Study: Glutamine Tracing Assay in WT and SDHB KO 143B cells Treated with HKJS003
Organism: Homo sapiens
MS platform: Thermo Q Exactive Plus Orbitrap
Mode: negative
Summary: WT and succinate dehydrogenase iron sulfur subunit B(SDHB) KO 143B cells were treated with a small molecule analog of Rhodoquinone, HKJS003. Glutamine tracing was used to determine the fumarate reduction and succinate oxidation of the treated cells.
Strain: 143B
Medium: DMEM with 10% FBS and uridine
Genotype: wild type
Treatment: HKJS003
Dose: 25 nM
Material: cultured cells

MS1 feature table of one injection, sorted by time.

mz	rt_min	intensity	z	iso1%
192.077	6.18	1.0e5	-	-
215.057	6.18	8.9e4	-	-
151.039	6.18	5.6e4	-	-
243.076	6.18	5.0e4	-	-
257.116	6.20	1.3e5	-	-
122.967	6.20	1.1e5	-	-
249.090	6.20	8.9e4	1	13
88.003	6.20	7.0e4	-	-
122.054	6.20	6.9e4	-	-
206.068	6.20	6.6e4	-	-
263.105	6.20	6.2e4	-	-
139.014	6.20	5.9e4	-	-
140.965	6.20	5.3e4	-	-
178.903	6.20	5.3e4	-	-
183.102	6.20	5.3e4	-	-
99.008	6.20	5.0e4	-	-
206.047	6.23	1.0e5	-	-
204.913	6.23	7.2e4	-	-
188.939	6.23	6.3e4	-	-
168.049	6.23	5.8e4	-	-
180.957	6.25	7.6e4	-	-
117.928	6.25	6.0e4	-	-
234.932	6.25	5.6e4	-	-
132.867	6.25	5.5e4	-	-
117.020	6.28	2.5e5	-	-
180.033	6.28	1.8e5	-	-
149.071	6.28	5.5e4	-	-
144.019	6.30	1.2e5	-	-
119.035	6.30	1.0e5	-	-
239.069	6.30	8.8e4	-	-
136.014	6.30	8.3e4	-	-
153.066	6.30	7.8e4	-	-
137.054	6.30	6.7e4	-	-
150.001	6.30	5.2e4	-	-
225.078	6.30	5.1e4	-	-
103.998	6.33	7.5e4	-	-
132.029	6.33	5.3e4	-	-
76.987	6.35	1.0e5	-	-
129.030	6.35	6.3e4	-	-
94.992	6.35	6.2e4	-	-
192.052	6.35	5.0e4	-	-
117.020	6.37	2.9e5	-	-
153.030	6.37	1.6e5	-	-
146.081	6.37	1.3e5	-	-
139.014	6.37	6.8e4	-	-
162.959	6.40	2.5e5	-	-
136.039	6.40	6.2e4	-	-
221.104	6.40	5.8e4	-	-
73.016	6.40	5.7e4	-	-
198.954	6.40	5.6e4	-	-
279.100	6.40	5.9e4	-	-
199.133	6.42	8.9e4	-	-
96.044	6.42	6.8e4	-	-
125.071	6.42	6.4e4	-	-
140.034	6.42	6.4e4	-	-
152.082	6.42	6.2e4	-	-
152.995	6.45	1.8e5	-	-
194.939	6.45	1.2e5	-	-
113.023	6.45	8.7e4	-	-
174.954	6.45	7.8e4	-	-
244.906	6.45	6.4e4	-	-
163.051	6.45	5.5e4	-	-
103.034	6.45	4.9e4	-	-
117.020	6.47	2.4e5	-	-
182.056	6.47	7.4e4	-	-
207.012	6.47	6.8e4	-	-
77.968	6.47	5.9e4	-	-
201.049	6.49	9.1e4	-	-
174.030	6.49	8.2e4	-	-
180.989	6.49	6.0e4	-	-
87.019	6.49	5.3e4	-	-
183.138	6.49	5.2e4	-	-
174.062	6.52	7.2e4	-	-
283.079	6.52	7.0e4	-	-
145.086	6.52	6.6e4	-	-
111.044	6.52	6.4e4	-	-
156.063	6.52	6.2e4	-	-
127.039	6.52	6.0e4	-	-
290.037	6.52	7.5e4	-	-
255.133	6.54	2.2e5	1	7
128.071	6.54	7.9e4	-	-
97.028	6.54	5.6e4	-	-
90.970	6.57	8.7e4	-	-
133.065	6.57	7.3e4	-	-
139.975	6.57	6.9e4	-	-
312.012	6.57	4.9e4	-	-
89.013	6.59	3.3e5	-	-
169.051	6.59	2.4e5	-	-
255.100	6.59	2.1e5	-	-
213.078	6.59	1.8e5	-	-
172.051	6.59	1.6e5	-	-
267.100	6.59	1.4e5	-	-
244.084	6.59	1.3e5	-	-
147.055	6.59	1.2e5	-	-
119.043	6.59	1.2e5	-	-
181.051	6.59	1.1e5	-	-
197.058	6.59	1.1e5	-	-
195.067	6.59	1.1e5	-	-
192.077	6.59	1.1e5	-	-
206.067	6.59	1.0e5	-	-
215.068	6.59	9.9e4	-	-
215.057	6.59	9.8e4	-	-
131.060	6.59	9.5e4	-	-
214.109	6.59	9.2e4	-	-
174.041	6.59	9.1e4	-	-
229.073	6.59	8.3e4	-	-
178.073	6.59	7.5e4	-	-
244.120	6.59	7.4e4	-	-
241.121	6.59	7.1e4	-	-
283.095	6.59	7.0e4	-	-
123.067	6.59	6.8e4	-	-
221.068	6.59	6.8e4	-	-
186.067	6.59	6.7e4	-	-
290.116	6.59	6.7e4	-	-
208.062	6.59	6.4e4	-	-
260.115	6.59	6.1e4	-	-
216.052	6.59	6.0e4	-	-
265.121	6.59	5.9e4	-	-
171.031	6.59	5.9e4	-	-
215.105	6.59	5.7e4	-	-
252.090	6.59	5.6e4	-	-
199.081	6.59	5.5e4	-	-
312.122	6.59	5.4e4	-	-
149.071	6.59	5.3e4	-	-
297.111	6.59	5.2e4	-	-
265.085	6.59	5.1e4	-	-
283.131	6.59	5.0e4	-	-
117.020	6.61	3.0e5	-	-
219.089	6.61	1.1e5	-	-
217.073	6.61	9.8e4	-	-
148.070	6.61	8.4e4	-	-
217.084	6.61	7.8e4	-	-
189.041	6.61	7.6e4	-	-
149.082	6.61	7.3e4	-	-
134.054	6.61	6.6e4	-	-
92.013	6.61	5.5e4	-	-
129.045	6.61	5.2e4	-	-
282.085	6.64	1.4e5	1	8
100.998	6.64	1.3e5	-	-
109.003	6.64	1.3e5	-	-
112.003	6.64	9.4e4	-	-
121.003	6.64	8.2e4	-	-
258.100	6.64	8.2e4	-	-
88.003	6.64	6.1e4	-	-
103.034	6.64	5.8e4	-	-
99.008	6.64	5.5e4	-	-
198.954	6.64	5.1e4	-	-
213.149	6.66	6.4e4	-	-
130.094	6.69	5.9e4	-	-
128.071	6.69	5.8e4	-	-
159.102	6.71	7.9e4	-	-
153.091	6.71	6.5e4	-	-
137.986	6.73	1.2e5	-	-
258.015	6.73	6.5e4	-	-
145.086	6.76	9.0e4	-	-
99.044	6.76	6.9e4	-	-
127.039	6.76	6.3e4	-	-
150.001	6.76	5.8e4	-	-
206.163	6.76	5.2e4	-	-
180.057	6.78	1.0e5	-	-
124.039	6.78	8.3e4	-	-
111.044	6.78	6.1e4	-	-
117.065	6.81	3.0e5	-	-
118.062	6.81	2.5e5	-	-
170.996	6.81	2.2e5	-	-
181.063	6.81	1.1e5	-	-
336.899	6.81	6.9e4	-	-
514.225	6.81	5.9e4	-	-
528.241	6.81	5.0e4	-	-
212.023	6.83	3.0e5	-	-
391.155	6.83	2.9e5	-	-
150.055	6.83	1.4e5	-	-
118.068	6.83	8.4e4	-	-
406.108	6.83	7.9e4	1	16
163.070	6.83	7.6e4	-	-
207.012	6.83	7.4e4	-	-
226.085	6.83	7.0e4	-	-
124.014	6.83	6.8e4	-	-
152.001	6.83	5.5e4	-	-
602.154	6.83	6.2e4	1	32
94.003	6.85	3.1e5	-	-
196.062	6.85	3.0e5	-	-
174.067	6.85	2.6e5	-	-
586.181	6.85	2.4e5	1	31
200.057	6.85	2.2e5	-	-
204.089	6.85	2.2e5	-	-
163.039	6.85	2.0e5	-	-
187.108	6.85	1.7e5	-	-
203.057	6.85	1.6e5	-	-
168.077	6.85	1.6e5	-	-
137.046	6.85	1.6e5	-	-
212.057	6.85	1.5e5	-	-
108.032	6.85	1.4e5	-	-
115.029	6.85	1.4e5	-	-
122.071	6.85	1.3e5	-	-
203.052	6.85	1.3e5	-	-
92.032	6.85	1.2e5	-	-
190.062	6.85	1.2e5	-	-
164.065	6.85	1.1e5	-	-
131.043	6.85	1.1e5	-	-
109.003	6.85	1.1e5	-	-
174.041	6.85	9.8e4	-	-
93.045	6.85	9.8e4	-	-
141.066	6.85	9.7e4	-	-
106.044	6.85	9.3e4	-	-
149.082	6.85	9.0e4	-	-
142.050	6.85	8.9e4	-	-
197.058	6.85	8.1e4	-	-
181.051	6.85	8.0e4	-	-
135.038	6.85	7.8e4	-	-
92.013	6.85	7.7e4	-	-
189.041	6.85	7.7e4	-	-
187.081	6.85	7.7e4	-	-
137.071	6.85	7.6e4	-	-
178.073	6.85	7.3e4	-	-
300.026	6.85	7.2e4	-	-
176.065	6.85	7.0e4	-	-
170.072	6.85	7.0e4	-	-
105.018	6.85	6.6e4	-	-
214.109	6.85	6.5e4	-	-
169.123	6.85	6.3e4	-	-
259.130	6.85	6.1e4	-	-
228.099	6.85	6.0e4	-	-
222.044	6.85	5.6e4	-	-
256.096	6.85	5.6e4	-	-
236.079	6.85	4.9e4	-	-
594.212	6.86	7.6e4	-	-
608.163	6.86	7.6e4	1	36
361.141	6.86	7.4e4	-	-
400.101	6.86	7.3e4	-	-
564.185	6.86	6.6e4	1	37
392.159	6.86	5.6e4	-	-
151.060	6.88	3.3e5	-	-
421.079	6.88	1.3e5	1	22
110.975	6.88	9.8e4	-	-
155.071	6.88	7.6e4	-	-
206.068	6.88	7.2e4	-	-
238.025	6.88	7.2e4	-	-
134.054	6.88	6.8e4	-	-
406.903	6.88	6.8e4	-	-
135.011	6.88	6.6e4	-	-
213.149	6.88	6.6e4	-	-
221.068	6.88	6.1e4	-	-
396.146	6.88	5.9e4	-	-
410.162	6.88	5.0e4	-	-
218.022	6.90	1.3e5	-	-
427.087	6.90	8.4e4	-	-
200.173	6.90	6.4e4	-	-
242.041	6.93	3.1e5	1	12
248.054	6.93	1.2e5	-	-
223.109	6.93	5.3e4	-	-
206.163	6.93	5.1e4	-	-
283.069	6.95	8.4e4	-	-
99.044	6.95	7.5e4	-	-
220.046	6.95	6.5e4	-	-
165.019	6.95	6.5e4	-	-
93.045	6.95	6.2e4	-	-
122.054	6.95	6.1e4	-	-
150.001	6.95	5.8e4	-	-
260.039	6.97	5.6e4	-	-
308.013	7.00	1.2e5	1	8
246.100	7.00	1.0e5	-	-
234.100	7.00	9.6e4	-	-
90.970	7.00	8.6e4	-	-
186.041	7.00	8.2e4	-	-
192.077	7.00	7.4e4	-	-
195.067	7.00	6.2e4	-	-
129.030	7.00	5.5e4	-	-
271.131	7.00	5.1e4	-	-
173.957	7.02	1.2e5	-	-
122.967	7.02	9.2e4	-	-
129.038	7.02	7.6e4	-	-
140.034	7.02	6.6e4	-	-
126.055	7.05	9.1e4	-	-
95.060	7.05	8.2e4	-	-
153.066	7.05	7.5e4	-	-
180.989	7.05	6.7e4	-	-
111.044	7.05	6.6e4	-	-
214.109	7.05	6.5e4	-	-
101.034	7.05	5.7e4	-	-
132.029	7.05	5.3e4	-	-
200.173	7.05	5.2e4	-	-
128.071	7.05	5.1e4	-	-
180.957	7.07	8.1e4	-	-
139.975	7.07	6.1e4	-	-
186.157	7.07	5.5e4	-	-
228.932	7.07	7.8e4	-	-
162.959	7.12	2.0e5	-	-
194.939	7.12	1.0e5	-	-
206.046	7.12	7.2e4	-	-
173.117	7.12	6.6e4	-	-
94.992	7.12	6.0e4	-	-
206.163	7.12	5.3e4	-	-
207.012	7.12	5.3e4	-	-
220.007	7.14	1.0e5	-	-
84.027	7.14	8.1e4	-	-
169.086	7.14	6.2e4	-	-
188.939	7.14	5.4e4	-	-
99.008	7.14	5.4e4	-	-
242.052	7.17	3.2e5	-	-
239.004	7.17	6.1e4	-	-
130.050	7.17	6.1e4	-	-
87.019	7.17	5.4e4	-	-
315.094	7.17	5.0e4	-	-
74.992	7.19	1.3e5	-	-
153.016	7.19	9.8e4	-	-
383.115	7.19	5.0e4	-	-
113.023	7.21	2.7e5	-	-
323.079	7.21	2.7e5	1	10
71.013	7.21	2.6e5	-	-
84.019	7.21	1.6e5	-	-
127.075	7.21	1.1e5	-	-
168.041	7.21	9.1e4	-	-
76.987	7.21	7.5e4	-	-
72.992	7.21	7.4e4	-	-
182.056	7.21	7.4e4	-	-
152.082	7.21	7.2e4	-	-
78.958	7.21	7.0e4	-	-
133.065	7.21	6.5e4	-	-
165.005	7.21	6.0e4	-	-
83.013	7.21	5.4e4	-	-
121.003	7.24	8.3e4	-	-
322.083	7.24	8.2e4	-	-
189.041	7.24	7.8e4	-	-
192.077	7.24	7.6e4	-	-
103.998	7.24	7.2e4	-	-
180.041	7.24	6.7e4	-	-
164.115	7.24	6.6e4	-	-
124.059	7.24	5.3e4	-	-
147.030	7.26	3.0e5	-	-
158.035	7.26	2.7e5	-	-
170.046	7.26	2.0e5	-	-
255.100	7.26	2.0e5	-	-
173.092	7.26	1.9e5	-	-
240.089	7.26	1.8e5	-	-
242.105	7.26	1.7e5	-	-
143.034	7.26	1.7e5	-	-
223.074	7.26	1.6e5	-	-
132.039	7.26	1.6e5	-	-
255.822	7.26	1.6e5	-	-
117.045	7.26	1.5e5	-	-
257.819	7.26	1.3e5	-	-
144.019	7.26	1.3e5	-	-
217.073	7.26	1.3e5	-	-
122.024	7.26	1.2e5	-	-
197.083	7.26	1.2e5	-	-
172.142	7.26	1.1e5	-	-
253.121	7.26	1.1e5	-	-
147.055	7.26	1.1e5	-	-
146.046	7.26	1.1e5	-	-
131.043	7.26	1.1e5	-	-
220.083	7.26	1.0e5	-	-
135.038	7.26	1.0e5	-	-
215.093	7.26	1.0e5	-	-
160.070	7.26	1.0e5	-	-
187.081	7.26	9.4e4	-	-
164.065	7.26	9.3e4	-	-
231.100	7.26	9.3e4	-	-
144.110	7.26	9.3e4	-	-
149.082	7.26	9.2e4	-	-
215.068	7.26	8.5e4	-	-
96.044	7.26	8.4e4	-	-
181.051	7.26	8.0e4	-	-
139.014	7.26	7.9e4	-	-
164.057	7.26	7.8e4	-	-
239.069	7.26	7.7e4	-	-
123.038	7.26	7.6e4	-	-
217.084	7.26	7.5e4	-	-
137.071	7.26	7.2e4	-	-
263.105	7.26	7.0e4	-	-
238.073	7.26	6.7e4	-	-
279.100	7.26	6.4e4	-	-
199.098	7.26	6.3e4	-	-
233.104	7.26	5.6e4	-	-
199.081	7.26	5.4e4	-	-
99.008	7.26	5.4e4	-	-
94.992	7.26	5.3e4	-	-
247.095	7.26	5.1e4	-	-
224.057	7.26	5.0e4	-	-
366.109	7.29	2.0e5	-	-
167.836	7.29	1.6e5	-	-
166.012	7.29	1.3e5	-	-
171.831	7.29	1.2e5	-	-
99.044	7.29	6.5e4	-	-
215.042	7.29	6.2e4	-	-
111.044	7.29	5.7e4	-	-
131.060	7.29	5.6e4	-	-
259.816	7.29	5.4e4	-	-
211.134	7.29	5.2e4	-	-
221.997	7.29	5.2e4	-	-
335.050	7.29	5.1e4	-	-
258.982	7.31	2.4e5	-	-
169.833	7.31	1.9e5	-	-
164.835	7.31	1.4e5	-	-
97.028	7.31	5.1e4	-	-
260.980	7.34	2.3e5	-	-
168.024	7.34	1.7e5	-	-
170.832	7.34	1.2e5	-	-
119.946	7.34	7.7e4	-	-
211.001	7.34	7.3e4	-	-
